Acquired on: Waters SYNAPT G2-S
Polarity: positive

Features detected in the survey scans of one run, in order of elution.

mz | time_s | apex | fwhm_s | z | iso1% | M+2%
515.539 | 1475 | 6.9e2 | 5 | - | - | -
486.505 | 1475 | 6.7e2 | 8 | - | - | -
469.326 | 1475 | 6.7e2 | 6 | - | - | -
355.069 | 1475 | 8.3e2 | 13 | - | - | -
279.093 | 1475 | 7.4e2 | 2 | - | - | -
834.227 | 1476 | 6.7e2 | 2 | - | - | -
457.272 | 1476 | 8.5e2 | 4 | - | - | -
507.546 | 1476 | 6.9e2 | 9 | - | - | -
536.163 | 1477 | 1.1e3 | 10 | - | - | -
612.175 | 1477 | 9.3e2 | 7 | - | - | -
695.535 | 1478 | 1.2e3 | 7 | - | - | -
384.332 | 1478 | 7.2e2 | 20 | - | - | -
449.782 | 1478 | 6.6e2 | 5 | - | - | -
813.670 | 1479 | 6.9e2 | 5 | - | - | -
833.228 | 1481 | 9.7e2 | 7 | - | - | -
802.683 | 1481 | 9.1e2 | 25 | - | - | -
613.178 | 1481 | 7.3e2 | 6 | - | - | -
801.667 | 1483 | 8.8e2 | 7 | 1 | 69 | -
305.304 | 1483 | 8.1e2 | 6 | - | - | -
657.583 | 1483 | 9.0e2 | 14 | - | - | -
464.357 | 1483 | 8.4e2 | 12 | - | - | -
465.508 | 1484 | 9.5e2 | 3 | - | - | -
816.712 | 1484 | 9.4e2 | 3 | - | - | -
507.550 | 1484 | 6.8e2 | 7 | - | - | -
515.529 | 1484 | 6.6e2 | 2 | - | - | -
535.542 | 1485 | 7.4e2 | 17 | - | - | -
327.079 | 1485 | 6.4e2 | 6 | - | - | -
682.597 | 1485 | 8.8e2 | 6 | - | - | -
644.456 | 1485 | 6.8e2 | 2 | - | - | -
480.522 | 1485 | 6.5e2 | 12 | - | - | -
604.605 | 1485 | 6.4e2 | 4 | - | - | -
527.478 | 1485 | 8.0e2 | 8 | - | - | -
486.503 | 1485 | 6.6e2 | 16 | - | - | -
121.041 | 1485 | 6.1e2 | 5 | - | - | -
217.105 | 1486 | 7.4e2 | 19 | - | - | -
803.633 | 1486 | 6.5e2 | 22 | - | - | -
419.315 | 1486 | 6.1e2 | 9 | - | - | -
538.165 | 1486 | 5.9e2 | 2 | - | - | -
817.700 | 1487 | 7.0e2 | 12 | - | - | -
687.566 | 1487 | 6.1e2 | 7 | - | - | -
801.668 | 1487 | 8.1e2 | 3 | - | - | -
712.519 | 1487 | 6.7e2 | 10 | - | - | -
456.316 | 1487 | 6.0e2 | 10 | - | - | -
832.246 | 1488 | 9.7e2 | 2 | - | - | -
481.816 | 1488 | 9.4e2 | 4 | 1 | 27 | -
834.224 | 1488 | 7.5e2 | 5 | - | - | -
214.917 | 1488 | 6.3e2 | 13 | - | - | -
501.499 | 1488 | 6.1e2 | 13 | - | - | -
787.670 | 1488 | 1.2e3 | 6 | - | - | -
607.393 | 1488 | 7.4e2 | 8 | - | - | -
703.535 | 1488 | 6.6e2 | 2 | - | - | -
413.269 | 1488 | 6.8e2 | 2 | - | - | -
613.182 | 1488 | 6.3e2 | 4 | - | - | -
677.510 | 1488 | 6.2e2 | 6 | - | - | -
279.093 | 1490 | 6.9e2 | 3 | - | - | -
384.332 | 1490 | 7.5e2 | 6 | - | - | -
731.491 | 1490 | 7.2e2 | 3 | - | - | -
661.538 | 1490 | 6.2e2 | 12 | - | - | -
493.532 | 1491 | 1.2e3 | 15 | - | - | -
656.572 | 1491 | 9.6e2 | 7 | - | - | -
481.812 | 1491 | 7.4e2 | 6 | - | - | -
673.545 | 1491 | 6.7e2 | 3 | - | - | -
451.481 | 1491 | 6.4e2 | 5 | - | - | -
712.518 | 1491 | 1.1e3 | 9 | - | - | -
272.258 | 1491 | 6.5e2 | 27 | - | - | -
536.163 | 1493 | 1.2e3 | 12 | - | - | -
535.542 | 1495 | 7.3e2 | 6 | - | - | -
371.327 | 1495 | 6.2e2 | 13 | - | - | -
538.164 | 1495 | 6.1e2 | 4 | - | - | -
813.692 | 1497 | 1.0e3 | 6 | - | - | -
713.512 | 1497 | 6.3e2 | 14 | - | - | -
455.316 | 1497 | 9.5e2 | 3 | - | - | -
731.488 | 1497 | 8.8e2 | 21 | - | - | -
297.045 | 1497 | 6.9e2 | 24 | - | - | -
458.474 | 1497 | 6.7e2 | 3 | - | - | -
914.681 | 1497 | 6.4e2 | 6 | - | - | -
481.816 | 1498 | 9.5e2 | 9 | 1 | 32 | -
515.536 | 1498 | 7.6e2 | 13 | - | - | -
685.432 | 1498 | 8.3e2 | 20 | - | - | -
384.335 | 1498 | 7.5e2 | 6 | - | - | -
272.257 | 1498 | 6.9e2 | 9 | - | - | -
685.548 | 1498 | 6.3e2 | 5 | - | - | -
687.554 | 1498 | 6.0e2 | 18 | - | - | -
355.067 | 1499 | 1.0e3 | 5 | - | - | -
466.506 | 1499 | 7.8e2 | 8 | - | - | -
480.485 | 1499 | 9.9e2 | 14 | - | - | -
814.676 | 1499 | 6.6e2 | 14 | - | - | -
383.323 | 1500 | 8.9e2 | 3 | - | - | -
537.165 | 1500 | 6.7e2 | 6 | - | - | -
533.527 | 1500 | 9.1e2 | 15 | - | - | -
171.150 | 1500 | 6.8e2 | 5 | - | - | -
656.591 | 1501 | 9.5e2 | 4 | - | - | -
607.388 | 1501 | 8.8e2 | 3 | - | - | -
788.670 | 1501 | 8.7e2 | 12 | - | - | -
703.530 | 1501 | 6.1e2 | 6 | - | - | -
486.500 | 1501 | 7.2e2 | 7 | - | - | -
173.079 | 1501 | 6.2e2 | 4 | - | - | -
701.415 | 1501 | 7.0e2 | 2 | - | - | -
613.183 | 1503 | 6.7e2 | 10 | - | - | -
813.693 | 1503 | 9.7e2 | 3 | - | - | -
